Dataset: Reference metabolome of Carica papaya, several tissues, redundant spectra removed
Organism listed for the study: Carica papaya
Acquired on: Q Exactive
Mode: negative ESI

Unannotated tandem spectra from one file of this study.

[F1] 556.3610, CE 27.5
59.0138 <0.03>, 61.9883 <1.00>, 69.3816 <0.01>

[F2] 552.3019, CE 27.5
61.9883 <1.00>, 78.9591 <0.01>, 80.9652 <0.01>

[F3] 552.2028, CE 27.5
61.9883 <0.22>, 78.9591 <1.00>, 99.9259 <0.14>, 115.9209 <0.19>, 141.9604 <0.13>, 152.9961 <0.51>, 179.8923 <0.16>, 180.9006 <0.09>, 196.8949 <0.42>, 255.2328 <0.41>, 452.2781 <0.13>, 516.1825 <0.14>, 534.1936 <0.08>, 552.2025 <0.52>

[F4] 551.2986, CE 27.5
61.9882 <1.00>, 77.0878 <0.17>, 78.9591 <0.50>, 96.9603 <0.53>, 146.8338 <0.23>, 152.9957 <0.27>, 208.8951 <0.19>, 258.1319 <0.19>, 279.2339 <0.93>, 551.3011 <0.83>

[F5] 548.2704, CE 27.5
59.0138 <0.01>, 61.9883 <1.00>

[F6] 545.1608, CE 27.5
78.9591 <1.00>, 99.9260 <0.28>, 110.9855 <0.16>, 115.9207 <0.18>, 116.9286 <0.15>, 167.0117 <0.10>, 179.8924 <0.36>, 180.9004 <0.18>, 193.9079 <0.43>, 194.9161 <0.14>, 196.8949 <0.99>, 277.2163 <0.14>, 527.1503 <0.24>, 545.1608 <0.83>

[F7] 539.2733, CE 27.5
61.9883 <0.15>, 78.9591 <0.27>, 96.9601 <0.04>, 140.0119 <0.06>, 152.9962 <0.02>, 196.0387 <0.11>, 214.0482 <0.04>, 241.2169 <0.02>, 279.2329 <1.00>, 280.2365 <0.11>, 328.8057 <0.02>, 476.2785 <0.71>, 477.2834 <0.12>, 491.7096 <0.02>

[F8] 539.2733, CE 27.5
59.0137 <0.02>, 59.0583 <0.02>, 61.9883 <0.12>, 78.9591 <0.11>, 79.9575 <0.03>, 80.9654 <0.05>, 96.9598 <0.04>, 140.0116 <0.03>, 214.0480 <0.03>, 279.2329 <1.00>, 280.2366 <0.11>, 476.2790 <0.39>, 477.2820 <0.08>, 481.1510 <0.05>

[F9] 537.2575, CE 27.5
59.0138 <0.07>, 61.9883 <0.34>, 78.9592 <0.29>, 79.9574 <0.05>, 96.9604 <0.11>, 140.0126 <0.08>, 152.9953 <0.05>, 192.8643 <0.03>, 196.0384 <0.11>, 214.0494 <0.04>, 277.2174 <1.00>, 278.2204 <0.14>, 474.2625 <0.94>, 475.2643 <0.14>

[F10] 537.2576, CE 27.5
59.0139 <0.07>, 61.9882 <0.27>, 78.9592 <0.10>, 79.9576 <0.07>, 96.9603 <0.11>, 113.9961 <0.21>, 140.0115 <0.04>, 200.7867 <0.03>, 214.0493 <0.04>, 277.2171 <1.00>, 278.2214 <0.11>, 474.2628 <0.39>, 475.2665 <0.07>

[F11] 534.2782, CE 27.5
59.0138 <0.03>, 61.9883 <1.00>

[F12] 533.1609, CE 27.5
59.0137 <0.01>, 61.9883 <0.06>, 78.9591 <0.28>, 116.9285 <0.01>, 152.9961 <0.09>, 178.8844 <0.02>, 179.8925 <0.04>, 180.9003 <0.09>, 196.8950 <1.00>, 197.8953 <0.06>, 234.9102 <0.01>, 433.2367 <0.03>, 533.1609 <0.09>

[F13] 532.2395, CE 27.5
59.0139 <0.05>, 61.9883 <1.00>, 78.9591 <0.11>, 87.0089 <0.02>, 96.9602 <0.05>, 112.9883 <0.13>, 152.9963 <0.04>, 154.9987 <0.09>, 179.8923 <0.02>, 180.9006 <0.04>, 196.8950 <0.47>, 277.2180 <0.03>, 289.2182 <0.01>, 433.2267 <0.02>

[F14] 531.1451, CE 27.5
59.0137 <0.02>, 61.9883 <0.05>, 78.9591 <0.28>, 96.9603 <0.01>, 116.9286 <0.01>, 152.9961 <0.09>, 178.8842 <0.03>, 179.8924 <0.04>, 180.9002 <0.09>, 196.8949 <1.00>, 197.8951 <0.07>, 431.2208 <0.04>, 471.3481 <0.03>, 531.1453 <0.07>

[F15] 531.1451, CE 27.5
59.0137 <0.02>, 61.9883 <0.05>, 78.9591 <0.30>, 96.9698 <0.02>, 152.9960 <0.11>, 178.8841 <0.03>, 179.8925 <0.05>, 180.9004 <0.09>, 196.8950 <1.00>, 197.8952 <0.07>, 431.2198 <0.03>, 455.0927 <0.01>, 471.3495 <0.02>, 531.1454 <0.08>

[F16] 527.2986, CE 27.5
61.9884 <0.86>, 78.9593 <0.73>, 176.0123 <0.36>, 178.2281 <0.37>, 255.2328 <0.83>, 527.2955 <1.00>

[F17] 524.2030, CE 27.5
59.0138 <0.04>, 61.9883 <1.00>, 71.0139 <0.02>, 101.0245 <0.01>

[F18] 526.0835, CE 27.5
59.0139 <0.03>, 61.9883 <0.23>, 72.9931 <0.03>, 151.0040 <0.09>, 178.9988 <0.04>, 243.0297 <0.07>, 255.0297 <0.18>, 271.0246 <0.38>, 272.0295 <0.05>, 300.0275 <0.83>, 301.0347 <0.47>, 302.0382 <0.04>, 463.0880 <1.00>, 464.0915 <0.14>

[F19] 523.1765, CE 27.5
61.9883 <0.09>, 78.9591 <0.77>, 99.9259 <0.17>, 110.9855 <0.12>, 115.9209 <0.32>, 116.9287 <0.16>, 179.8923 <0.35>, 180.9009 <0.11>, 193.9079 <0.38>, 194.9163 <0.20>, 196.8950 <0.54>, 255.2329 <0.19>, 423.2520 <0.06>, 523.1767 <1.00>

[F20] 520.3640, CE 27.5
61.9883 <1.00>

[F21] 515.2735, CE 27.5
59.0137 <0.04>, 61.9883 <0.11>, 70.8906 <0.01>, 70.8939 <0.02>, 78.9591 <0.19>, 140.0116 <0.05>, 152.9959 <0.07>, 196.0381 <0.09>, 214.0487 <0.02>, 255.2329 <1.00>, 256.2368 <0.09>, 452.2781 <0.64>, 453.2802 <0.11>, 464.4914 <0.01>

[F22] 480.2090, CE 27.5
59.0137 <0.04>, 61.9883 <1.00>, 71.0139 <0.01>

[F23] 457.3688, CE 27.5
457.3684 <1.00>

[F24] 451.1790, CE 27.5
61.9883 <0.01>, 71.0139 <0.09>, 99.9260 <0.29>, 100.9263 <0.02>, 100.9339 <0.05>, 115.9210 <1.00>, 116.9287 <0.69>, 117.9290 <0.03>, 144.9604 <0.01>, 172.9549 <0.41>, 173.9556 <0.03>, 277.2174 <0.02>, 433.1696 <0.02>, 451.1794 <0.06>

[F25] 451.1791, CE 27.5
99.9259 <0.06>, 100.9337 <0.03>, 115.9209 <1.00>, 116.9210 <0.05>, 116.9288 <0.06>, 132.9235 <0.01>, 172.9548 <0.05>, 403.1581 <0.01>, 433.1691 <0.01>, 451.1794 <0.04>

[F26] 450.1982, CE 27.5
59.0138 <0.03>, 61.9883 <1.00>, 71.0138 <0.01>

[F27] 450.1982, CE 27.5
59.0138 <0.05>, 61.9883 <1.00>, 71.0139 <0.01>, 154.9990 <0.02>

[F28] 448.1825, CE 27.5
59.0138 <0.01>, 61.9883 <1.00>, 69.6846 <0.01>

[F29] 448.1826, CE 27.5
59.0138 <0.11>, 61.9883 <1.00>, 71.0140 <0.01>

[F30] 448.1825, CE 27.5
61.9883 <1.00>, 69.6819 <0.01>
